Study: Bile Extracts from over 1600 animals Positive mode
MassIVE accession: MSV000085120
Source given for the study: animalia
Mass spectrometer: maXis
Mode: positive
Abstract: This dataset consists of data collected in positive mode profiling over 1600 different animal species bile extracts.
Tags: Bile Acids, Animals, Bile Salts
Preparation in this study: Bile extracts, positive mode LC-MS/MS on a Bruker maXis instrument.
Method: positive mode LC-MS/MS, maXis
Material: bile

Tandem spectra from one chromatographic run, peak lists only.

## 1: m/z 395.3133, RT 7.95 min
{"peaks": [[121.1059, 4], [125.0012, 8], [184.0753, 100], [185.0777, 10], [237.2410, 4], [264.2106, 7], [264.2667, 50], [265.2734, 15], [327.2026, 4], [395.3146, 7]]}

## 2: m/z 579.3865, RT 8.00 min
{"peaks": [[95.0930, 3], [184.0729, 3], [241.1046, 6], [267.1187, 31], [268.1238, 3], [313.2759, 8], [323.1462, 3], [577.2829, 3], [577.3876, 12], [579.3798, 100]]}

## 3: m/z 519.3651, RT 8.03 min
{"peaks": [[148.0074, 18], [157.1030, 10], [208.0496, 8], [229.1526, 8], [239.1194, 7], [337.2519, 8], [338.2594, 7], [486.2377, 14], [517.3878, 11], [519.3614, 100]]}

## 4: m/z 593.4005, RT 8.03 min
{"peaks": [[151.0794, 14], [255.1218, 18], [281.1367, 9], [283.1569, 11], [285.2371, 7], [293.2894, 7], [309.1677, 7], [341.2914, 7], [591.4172, 22], [593.4006, 100]]}

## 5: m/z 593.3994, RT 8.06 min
{"peaks": [[253.1031, 8], [255.1169, 14], [264.1765, 5], [279.1202, 11], [281.1404, 7], [365.1417, 7], [590.3645, 6], [591.3001, 5], [591.3958, 34], [593.4017, 100]]}

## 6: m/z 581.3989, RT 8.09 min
{"peaks": [[135.1242, 7], [184.0803, 5], [267.1162, 21], [269.1361, 24], [270.1326, 6], [313.2663, 10], [578.3607, 5], [578.3997, 8], [579.3790, 48], [581.3998, 100]]}

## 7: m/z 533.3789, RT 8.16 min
{"peaks": [[151.0124, 2], [167.0765, 2], [195.1029, 11], [197.0804, 3], [251.1338, 3], [313.2731, 3], [339.2971, 3], [425.2959, 2], [531.3729, 3], [533.3810, 100]]}

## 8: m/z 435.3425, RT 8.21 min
{"peaks": [[115.0743, 5], [133.1040, 5], [169.0994, 5], [218.0099, 5], [433.3072, 5], [435.3462, 100]]}

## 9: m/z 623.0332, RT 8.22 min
{"peaks": [[393.9706, 22], [415.9758, 12], [455.9923, 20], [475.9924, 24], [477.9885, 42], [540.0060, 100], [558.0221, 37], [620.4404, 16], [621.4438, 29], [623.0347, 90]]}

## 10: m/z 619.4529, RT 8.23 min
{"peaks": [[331.9539, 15], [393.9736, 27], [413.9738, 20], [455.9926, 24], [475.9955, 28], [477.9834, 40], [540.0060, 100], [541.0071, 15], [558.0118, 34], [617.4377, 27]]}

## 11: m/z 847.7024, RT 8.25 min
{"peaks": [[146.9934, 2], [184.0757, 36], [185.0835, 4], [435.3436, 100], [436.3480, 31], [437.2001, 3], [437.3519, 5], [782.5706, 2], [845.5480, 3], [845.6028, 3]]}

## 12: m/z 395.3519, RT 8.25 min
{"peaks": [[125.0028, 12], [184.0757, 100], [185.0837, 11], [195.1709, 4], [201.1663, 4], [236.2420, 5], [261.2744, 4], [264.2240, 7], [264.2704, 37], [393.2970, 5]]}
